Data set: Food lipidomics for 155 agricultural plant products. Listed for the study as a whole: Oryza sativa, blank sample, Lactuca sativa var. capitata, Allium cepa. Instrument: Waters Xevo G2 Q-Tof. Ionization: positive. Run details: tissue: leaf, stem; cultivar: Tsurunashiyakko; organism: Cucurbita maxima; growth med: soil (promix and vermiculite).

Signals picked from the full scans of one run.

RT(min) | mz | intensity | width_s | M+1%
4.66 | 597.492 | 7.2e2 | 10 | -
4.66 | 279.161 | 6.5e2 | 5 | -
4.67 | 569.441 | 9.8e2 | 18 | -
4.70 | 885.548 | 1.6e3 | 14 | 68
4.70 | 964.689 | 1.3e3 | 5 | -
4.70 | 749.620 | 1.1e3 | 8 | 66
4.70 | 929.507 | 5.6e2 | 10 | -
4.70 | 170.126 | 4.9e2 | 23 | -
4.72 | 807.587 | 4.8e2 | 12 | -
4.72 | 996.663 | 4.5e2 | 11 | -
4.72 | 465.841 | 3.0e2 | 6 | -
4.74 | 763.590 | 8.1e2 | 16 | -
4.74 | 773.567 | 4.9e2 | 18 | -
4.74 | 691.514 | 3.5e2 | 8 | -
4.74 | 171.150 | 3.0e2 | 14 | -
4.77 | 680.595 | 6.0e2 | 12 | -
4.77 | 911.675 | 5.1e2 | 9 | -
4.77 | 710.462 | 3.7e2 | 12 | 55
4.81 | 570.440 | 1.2e3 | 13 | 38
4.81 | 149.931 | 9.4e2 | 50 | -
4.81 | 931.607 | 4.2e2 | 13 | -
4.81 | 896.704 | 3.9e2 | 8 | -
4.84 | 391.284 | 1.6e3 | 41 | 21
4.84 | 815.619 | 1.2e3 | 16 | -
4.84 | 570.450 | 1.1e3 | 12 | -
4.84 | 802.637 | 9.9e2 | 13 | -
4.84 | 714.499 | 7.0e2 | 10 | -
4.84 | 445.365 | 5.5e2 | 9 | -
4.84 | 339.287 | 4.4e2 | 12 | -
4.84 | 619.554 | 3.0e2 | 10 | -
4.88 | 569.427 | 1.1e3 | 15 | -
4.88 | 188.959 | 8.2e2 | 33 | -
4.88 | 747.581 | 7.2e2 | 12 | -
4.88 | 815.653 | 6.5e2 | 11 | -
4.90 | 523.472 | 1.3e3 | 6 | -
4.90 | 792.562 | 5.7e2 | 29 | -
4.90 | 717.515 | 4.8e2 | 10 | -
4.90 | 888.550 | 3.5e2 | 14 | -
4.90 | 691.497 | 3.5e2 | 16 | -
4.92 | 688.494 | 1.3e3 | 39 | -
4.92 | 584.524 | 1.3e3 | 7 | 26
4.92 | 896.674 | 1.2e3 | 6 | 61
4.92 | 950.599 | 7.6e2 | 13 | -
4.92 | 170.129 | 6.9e2 | 15 | -
4.92 | 802.677 | 4.4e2 | 9 | -
4.92 | 710.468 | 3.3e2 | 8 | -
4.92 | 171.155 | 3.0e2 | 12 | -
4.94 | 779.526 | 1.1e3 | 9 | -
4.94 | 821.634 | 8.1e2 | 4 | 44
4.94 | 820.624 | 7.2e2 | 4 | -
4.94 | 842.669 | 6.8e2 | 12 | -
4.94 | 313.278 | 3.1e2 | 6 | -
4.96 | 780.634 | 1.5e3 | 5 | -
4.96 | 660.560 | 8.8e2 | 5 | -
4.96 | 690.506 | 7.3e2 | 9 | -
4.96 | 657.585 | 6.3e2 | 9 | -
4.96 | 480.358 | 3.7e2 | 5 | -
4.96 | 956.546 | 3.5e2 | 5 | -
4.96 | 549.502 | 3.4e2 | 6 | -
4.98 | 998.726 | 8.1e2 | 4 | -
4.98 | 149.023 | 7.5e2 | 31 | -
4.98 | 846.659 | 5.0e2 | 4 | -
4.98 | 1015.761 | 3.4e2 | 7 | -
4.98 | 118.087 | 3.2e2 | 10 | -
4.99 | 924.699 | 1.6e3 | 7 | -
4.99 | 925.716 | 9.5e2 | 7 | 35
4.99 | 844.596 | 7.4e2 | 14 | -
4.99 | 912.539 | 7.2e2 | 11 | -
5.00 | 781.553 | 1.3e3 | 12 | -
5.00 | 714.521 | 8.3e2 | 9 | -
5.00 | 568.417 | 4.8e2 | 10 | -
5.00 | 763.619 | 4.7e2 | 8 | -
5.01 | 688.481 | 8.7e2 | 26 | -
5.01 | 623.546 | 7.2e2 | 7 | -
5.01 | 947.593 | 4.3e2 | 5 | -
5.01 | 853.656 | 4.3e2 | 6 | -
5.01 | 668.585 | 3.6e2 | 7 | -
5.01 | 889.576 | 3.4e2 | 5 | -
5.03 | 1342.926 | 1.1e3 | 4 | -
5.03 | 190.959 | 6.3e2 | 23 | -
5.03 | 967.599 | 3.8e2 | 5 | -
5.05 | 624.557 | 1.1e3 | 6 | -
5.05 | 149.930 | 1.0e3 | 7 | -
5.05 | 631.474 | 9.8e2 | 6 | -
5.05 | 593.532 | 9.8e2 | 6 | -
5.05 | 594.518 | 7.4e2 | 6 | -
5.05 | 708.504 | 7.3e2 | 7 | -
5.05 | 263.239 | 6.6e2 | 6 | -
5.05 | 712.490 | 5.7e2 | 16 | -
5.07 | 651.558 | 1.0e3 | 5 | -
5.07 | 652.584 | 4.6e2 | 9 | -
5.07 | 171.142 | 4.4e2 | 4 | -
5.07 | 792.574 | 4.1e2 | 9 | -
5.07 | 695.482 | 3.9e2 | 8 | -
5.07 | 946.693 | 3.6e2 | 7 | -
5.08 | 147.931 | 9.2e2 | 9 | -
5.08 | 927.540 | 7.2e2 | 5 | -
5.08 | 170.128 | 6.7e2 | 4 | -
5.11 | 924.526 | 1.2e3 | 7 | -
5.11 | 569.433 | 8.8e2 | 12 | -
5.11 | 749.627 | 5.7e2 | 7 | -
5.11 | 843.632 | 5.6e2 | 5 | -
5.11 | 957.550 | 5.1e2 | 4 | -
5.11 | 554.443 | 1.3e3 | 8 | -
5.11 | 688.490 | 1.2e3 | 7 | 49
5.11 | 844.610 | 1.0e3 | 12 | -
5.11 | 710.478 | 6.3e2 | 9 | -
5.11 | 149.026 | 4.6e2 | 7 | -
5.11 | 679.621 | 4.3e2 | 7 | -
5.11 | 550.421 | 4.0e2 | 6 | -
5.11 | 958.566 | 3.5e2 | 6 | -
5.13 | 851.641 | 8.4e2 | 3 | -
5.13 | 856.600 | 5.3e2 | 6 | -
5.13 | 149.936 | 4.7e2 | 8 | -
5.13 | 845.636 | 4.6e2 | 5 | -
5.13 | 690.511 | 4.1e2 | 6 | -
5.15 | 974.702 | 1.4e3 | 5 | -
5.15 | 866.525 | 9.1e2 | 4 | -
5.15 | 857.609 | 8.6e2 | 4 | -
5.15 | 783.562 | 5.6e2 | 8 | -
5.15 | 601.521 | 3.6e2 | 7 | -
5.17 | 1548.141 | 1.5e3 | 3 | -
5.17 | 974.733 | 1.4e3 | 7 | -
5.17 | 1463.984 | 5.8e2 | 8 | -
5.19 | 894.764 | 9.5e2 | 8 | 69
5.19 | 895.195 | 4.2e2 | 9 | -
5.19 | 1466.007 | 3.3e2 | 8 | -
5.20 | 898.365 | 5.6e2 | 7 | -
5.22 | 893.158 | 4.7e2 | 7 | -
5.22 | 616.249 | 3.5e2 | 7 | -
5.23 | 981.522 | 5.0e2 | 7 | -
5.23 | 894.083 | 4.7e2 | 10 | -
5.23 | 897.681 | 4.2e2 | 11 | -
5.26 | 925.534 | 8.3e2 | 5 | -
5.26 | 910.554 | 6.1e2 | 10 | -
5.28 | 910.504 | 6.8e2 | 7 | -
5.28 | 568.423 | 6.2e2 | 13 | -
5.28 | 550.409 | 4.9e2 | 15 | -
5.31 | 909.535 | 1.6e3 | 11 | -
5.31 | 786.572 | 1.5e3 | 21 | -
5.31 | 887.561 | 1.4e3 | 10 | 26
5.31 | 842.593 | 1.3e3 | 24 | -
5.31 | 1215.840 | 8.0e2 | 6 | -
5.31 | 580.542 | 7.6e2 | 13 | -
5.31 | 714.500 | 7.1e2 | 26 | -
5.31 | 690.497 | 6.0e2 | 18 | -
5.31 | 612.494 | 5.0e2 | 9 | -
5.31 | 555.432 | 4.5e2 | 16 | -
5.35 | 788.614 | 1.6e3 | 24 | 58
5.35 | 873.589 | 1.1e3 | 8 | -
5.35 | 842.574 | 7.8e2 | 9 | -
5.35 | 856.592 | 7.6e2 | 12 | -
5.35 | 149.022 | 6.1e2 | 12 | -
5.35 | 712.497 | 5.8e2 | 12 | -
5.35 | 597.483 | 4.7e2 | 17 | -
5.38 | 760.580 | 1.3e3 | 36 | -
5.38 | 552.513 | 1.1e3 | 9 | -
5.38 | 830.673 | 6.0e2 | 6 | -
5.38 | 171.151 | 3.6e2 | 22 | -
5.39 | 712.484 | 5.4e2 | 32 | -
5.39 | 443.366 | 4.8e2 | 12 | -
5.39 | 857.649 | 3.7e2 | 12 | -
5.42 | 780.553 | 1.5e3 | 21 | 41
5.42 | 867.537 | 1.3e3 | 8 | 57
5.42 | 577.524 | 1.1e3 | 8 | -
5.42 | 843.589 | 9.1e2 | 10 | -
5.42 | 664.612 | 9.0e2 | 13 | -
5.42 | 555.454 | 6.5e2 | 10 | -
5.42 | 710.480 | 4.5e2 | 20 | -
5.45 | 977.729 | 1.0e3 | 10 | -
5.45 | 868.629 | 6.0e2 | 13 | -
5.45 | 597.433 | 5.9e2 | 15 | -
5.45 | 768.645 | 5.6e2 | 18 | -
5.48 | 688.493 | 1.5e3 | 25 | -
5.48 | 857.610 | 6.9e2 | 14 | -
5.48 | 711.485 | 3.6e2 | 22 | -
5.48 | 392.289 | 3.4e2 | 9 | -
5.48 | 869.645 | 3.1e2 | 9 | -
5.51 | 783.573 | 4.2e2 | 9 | -
5.54 | 364.311 | 6.2e2 | 6 | -
5.54 | 937.511 | 4.1e2 | 13 | -
5.54 | 149.029 | 3.6e2 | 12 | -
5.54 | 917.536 | 3.3e2 | 22 | -
5.58 | 550.417 | 1.2e3 | 7 | -
5.58 | 1456.038 | 1.0e3 | 8 | 111
5.58 | 603.539 | 6.8e2 | 12 | -
5.60 | 866.697 | 1.3e3 | 9 | 74
5.60 | 1533.162 | 1.1e3 | 8 | -
5.60 | 1535.168 | 9.8e2 | 6 | -
5.60 | 843.598 | 5.2e2 | 10 | -
5.60 | 1532.151 | 5.2e2 | 9 | -
5.61 | 690.510 | 8.7e2 | 5 | -
5.61 | 810.690 | 7.7e2 | 6 | -
5.61 | 952.720 | 6.6e2 | 11 | -
5.61 | 886.570 | 6.0e2 | 12 | -
5.63 | 779.536 | 1.2e3 | 20 | -
5.63 | 952.744 | 1.1e3 | 8 | -
5.63 | 859.622 | 9.5e2 | 10 | -
5.63 | 405.258 | 8.3e2 | 10 | -
5.63 | 785.581 | 7.6e2 | 13 | -
5.63 | 710.465 | 7.1e2 | 15 | -
5.63 | 568.416 | 6.8e2 | 7 | -
5.63 | 527.508 | 6.5e2 | 10 | -
5.63 | 945.559 | 6.1e2 | 10 | -
5.63 | 781.542 | 6.0e2 | 14 | -
5.63 | 479.451 | 3.8e2 | 18 | -
5.66 | 780.562 | 1.5e3 | 20 | -
5.66 | 1574.180 | 9.0e2 | 8 | -
5.66 | 861.642 | 9.0e2 | 10 | -
5.66 | 1192.830 | 8.7e2 | 13 | -
5.66 | 1050.719 | 6.2e2 | 9 | -
5.66 | 573.490 | 5.2e2 | 11 | -
5.66 | 813.645 | 5.0e2 | 7 | -
5.66 | 916.532 | 4.9e2 | 11 | -
5.68 | 841.687 | 1.5e3 | 8 | -
5.68 | 391.283 | 1.4e3 | 15 | -
5.68 | 704.616 | 1.3e3 | 7 | 44
5.68 | 147.932 | 9.9e2 | 32 | -
5.68 | 190.957 | 6.8e2 | 53 | -
5.68 | 713.495 | 3.0e2 | 22 | -
5.71 | 780.554 | 1.5e3 | 24 | -
5.71 | 868.646 | 8.6e2 | 22 | -
5.71 | 785.538 | 5.0e2 | 10 | -
5.71 | 613.495 | 4.0e2 | 17 | -
5.73 | 978.747 | 1.1e3 | 7 | -
5.73 | 811.628 | 1.1e3 | 7 | -
5.73 | 848.613 | 1.1e3 | 5 | -
5.73 | 1058.769 | 1.0e3 | 10 | -
5.73 | 761.588 | 6.5e2 | 22 | -
5.73 | 995.771 | 6.0e2 | 6 | -
5.73 | 787.601 | 6.0e2 | 13 | -
5.73 | 813.602 | 3.2e2 | 19 | -
5.75 | 1051.727 | 1.0e3 | 9 | -
5.75 | 768.655 | 6.0e2 | 6 | -
5.75 | 424.795 | 5.9e2 | 11 | -
5.75 | 800.726 | 5.6e2 | 6 | -
5.75 | 885.555 | 4.7e2 | 6 | -
5.75 | 874.580 | 4.3e2 | 11 | -
5.77 | 898.728 | 4.8e2 | 10 | -
5.77 | 897.695 | 4.4e2 | 7 | -
5.77 | 410.773 | 4.1e2 | 15 | -
5.77 | 976.751 | 4.0e2 | 11 | -
5.78 | 747.683 | 1.2e3 | 6 | 55
5.78 | 614.572 | 1.1e3 | 9 | -
5.78 | 781.556 | 7.5e2 | 22 | -
5.78 | 903.573 | 6.1e2 | 10 | -
5.78 | 951.598 | 5.2e2 | 12 | -
5.78 | 784.673 | 4.9e2 | 7 | -
5.80 | 991.613 | 7.2e2 | 11 | -
5.80 | 691.512 | 3.3e2 | 8 | -
5.83 | 896.673 | 5.9e2 | 10 | -
5.83 | 1094.823 | 5.6e2 | 5 | -
5.83 | 448.842 | 5.1e2 | 8 | -
5.83 | 724.599 | 3.4e2 | 8 | -
5.83 | 426.294 | 3.0e2 | 8 | -
5.83 | 118.086 | 2.9e2 | 12 | -
5.85 | 551.422 | 1.6e3 | 25 | -
5.85 | 759.586 | 9.2e2 | 12 | -
5.85 | 402.298 | 7.1e2 | 5 | -
5.85 | 424.778 | 5.3e2 | 10 | -
5.85 | 804.646 | 4.1e2 | 17 | -
5.85 | 580.543 | 3.4e2 | 6 | -
5.87 | 712.683 | 1.0e3 | 9 | -
5.87 | 577.512 | 8.7e2 | 11 | -
5.87 | 1004.776 | 7.0e2 | 6 | -
5.87 | 861.060 | 5.3e2 | 8 | 80
5.89 | 839.669 | 1.5e3 | 9 | -
5.89 | 901.545 | 1.1e3 | 5 | -
5.89 | 536.437 | 5.0e2 | 15 | -
5.89 | 954.752 | 3.1e2 | 11 | -
5.91 | 889.506 | 1.2e3 | 8 | -
5.91 | 887.510 | 9.6e2 | 10 | -
5.93 | 425.292 | 1.0e3 | 15 | 37
5.93 | 856.606 | 5.6e2 | 11 | 77
5.93 | 689.621 | 4.2e2 | 8 | -
5.96 | 424.789 | 1.1e3 | 35 | 35
5.96 | 907.518 | 7.2e2 | 29 | -
5.96 | 859.706 | 6.9e2 | 10 | -
5.98 | 589.520 | 1.1e3 | 5 | -
5.98 | 811.634 | 1.1e3 | 12 | -
5.98 | 870.709 | 1.1e3 | 13 | -
5.98 | 895.533 | 8.0e2 | 16 | -
5.98 | 149.025 | 7.2e2 | 34 | -
5.98 | 516.511 | 7.1e2 | 20 | -
5.98 | 714.506 | 6.6e2 | 35 | -
5.98 | 611.486 | 4.2e2 | 7 | -
5.98 | 149.928 | 4.0e2 | 11 | -
5.98 | 575.505 | 3.7e2 | 26 | -
6.01 | 764.633 | 1.6e3 | 14 | -
6.01 | 784.554 | 9.5e2 | 16 | -
6.01 | 151.076 | 7.0e2 | 10 | -
6.05 | 796.657 | 9.0e2 | 10 | -
6.05 | 787.588 | 9.0e2 | 9 | -
6.05 | 884.633 | 7.3e2 | 24 | -
6.05 | 826.606 | 6.0e2 | 11 | -
6.05 | 529.404 | 5.1e2 | 11 | -
6.05 | 207.162 | 5.0e2 | 14 | -
6.05 | 979.756 | 3.5e2 | 9 | -
6.10 | 593.274 | 1.5e3 | 11 | -
6.10 | 872.311 | 6.8e2 | 6 | -
6.13 | 671.471 | 3.4e2 | 37 | -
6.16 | 690.500 | 1.1e3 | 11 | -
6.16 | 397.383 | 1.0e3 | 7 | -
6.16 | 824.683 | 1.0e3 | 11 | -
6.16 | 837.659 | 8.9e2 | 8 | -
6.16 | 816.641 | 8.9e2 | 9 | -
6.16 | 760.574 | 6.0e2 | 21 | -
6.16 | 842.570 | 5.8e2 | 13 | -
6.16 | 573.480 | 4.9e2 | 11 | -
6.16 | 814.629 | 4.7e2 | 12 | -
6.16 | 896.698 | 4.5e2 | 20 | -
6.16 | 722.649 | 3.7e2 | 13 | -
6.16 | 915.567 | 3.0e2 | 30 | -
6.19 | 839.662 | 1.1e3 | 13 | -
6.19 | 797.668 | 1.0e3 | 11 | -
6.19 | 690.511 | 8.9e2 | 24 | -
6.19 | 710.478 | 8.3e2 | 37 | -
6.19 | 869.640 | 8.3e2 | 12 | -
6.19 | 759.567 | 7.6e2 | 24 | -
6.19 | 573.491 | 7.1e2 | 16 | -
6.19 | 555.545 | 5.0e2 | 8 | -
6.19 | 844.600 | 4.4e2 | 9 | -
6.19 | 425.290 | 4.3e2 | 13 | -
6.22 | 693.618 | 1.4e3 | 7 | -
6.22 | 1049.789 | 8.6e2 | 15 | -
6.22 | 895.552 | 8.2e2 | 28 | -
6.22 | 1441.934 | 5.0e2 | 12 | -
6.22 | 551.425 | 4.9e2 | 20 | -
6.22 | 823.677 | 3.9e2 | 12 | -
6.22 | 884.617 | 3.7e2 | 9 | -
6.26 | 712.492 | 8.7e2 | 27 | -
6.26 | 688.475 | 8.2e2 | 13 | -
6.26 | 1442.902 | 5.1e2 | 8 | -
6.26 | 538.536 | 4.9e2 | 6 | -
6.26 | 782.560 | 4.9e2 | 16 | -
6.26 | 877.663 | 3.6e2 | 14 | -
6.26 | 338.343 | 3.5e2 | 16 | -
6.26 | 906.712 | 3.5e2 | 12 | -
6.28 | 871.450 | 1.5e3 | 7 | -
6.28 | 882.692 | 5.5e2 | 7 | -
6.30 | 537.524 | 6.4e2 | 13 | -
6.32 | 831.667 | 1.4e3 | 5 | -
6.32 | 603.572 | 1.3e3 | 5 | -
6.32 | 1036.744 | 7.8e2 | 6 | -
6.32 | 759.576 | 6.1e2 | 16 | -
6.32 | 786.593 | 5.9e2 | 16 | -
6.32 | 542.555 | 3.7e2 | 5 | -
6.32 | 900.634 | 3.0e2 | 11 | -
6.34 | 689.487 | 7.3e2 | 32 | -
6.34 | 607.570 | 7.0e2 | 6 | -
6.34 | 1462.953 | 6.9e2 | 15 | -
6.34 | 1033.822 | 3.4e2 | 10 | -
6.34 | 864.678 | 3.3e2 | 8 | -
6.35 | 737.481 | 1.5e3 | 6 | 55
6.35 | 784.569 | 1.1e3 | 26 | -
6.35 | 535.434 | 9.6e2 | 15 | -
6.35 | 630.601 | 8.2e2 | 5 | -
6.35 | 683.676 | 7.4e2 | 6 | -
6.35 | 885.734 | 4.1e2 | 6 | -
6.37 | 780.540 | 1.3e3 | 7 | 64
6.37 | 740.475 | 7.3e2 | 5 | -
6.37 | 785.559 | 6.1e2 | 17 | -
6.37 | 650.642 | 5.1e2 | 7 | -
6.37 | 199.173 | 3.0e2 | 8 | -
6.38 | 1443.927 | 8.0e2 | 9 | 63
6.38 | 798.632 | 6.1e2 | 9 | -
6.38 | 781.606 | 4.6e2 | 10 | -
6.40 | 753.719 | 9.6e2 | 3 | -
6.40 | 910.745 | 8.8e2 | 7 | -
6.40 | 839.653 | 6.8e2 | 9 | -
6.40 | 893.573 | 4.7e2 | 6 | -
6.42 | 874.576 | 1.1e3 | 10 | -
6.42 | 461.378 | 6.7e2 | 7 | -
6.42 | 783.626 | 5.8e2 | 5 | -
6.42 | 784.536 | 4.8e2 | 10 | -
6.42 | 781.043 | 4.5e2 | 14 | -
6.42 | 1059.805 | 2.9e2 | 7 | -
6.44 | 536.419 | 4.8e2 | 14 | -
6.44 | 783.572 | 3.2e2 | 6 | -
6.46 | 898.732 | 9.0e2 | 8 | 36
6.46 | 847.721 | 5.8e2 | 8 | -
6.46 | 671.475 | 4.9e2 | 6 | -
6.47 | 413.802 | 1.1e3 | 14 | 54
6.47 | 847.703 | 6.0e2 | 12 | 58
6.47 | 1100.829 | 5.8e2 | 6 | -
6.47 | 684.594 | 3.3e2 | 6 | -
6.49 | 734.637 | 1.1e3 | 5 | -
6.49 | 710.480 | 8.2e2 | 8 | -
6.49 | 647.598 | 4.5e2 | 4 | -
6.49 | 782.566 | 3.5e2 | 6 | -
6.49 | 581.472 | 3.2e2 | 10 | -
6.51 | 149.929 | 8.3e2 | 7 | -
6.51 | 553.562 | 7.6e2 | 7 | -
6.51 | 646.582 | 6.5e2 | 4 | -
6.51 | 895.572 | 5.6e2 | 6 | -
6.51 | 747.622 | 5.6e2 | 9 | -
6.51 | 554.552 | 4.3e2 | 5 | -
6.51 | 1459.967 | 4.2e2 | 10 | -
6.51 | 924.719 | 3.1e2 | 7 | -
6.53 | 869.685 | 1.1e3 | 11 | -
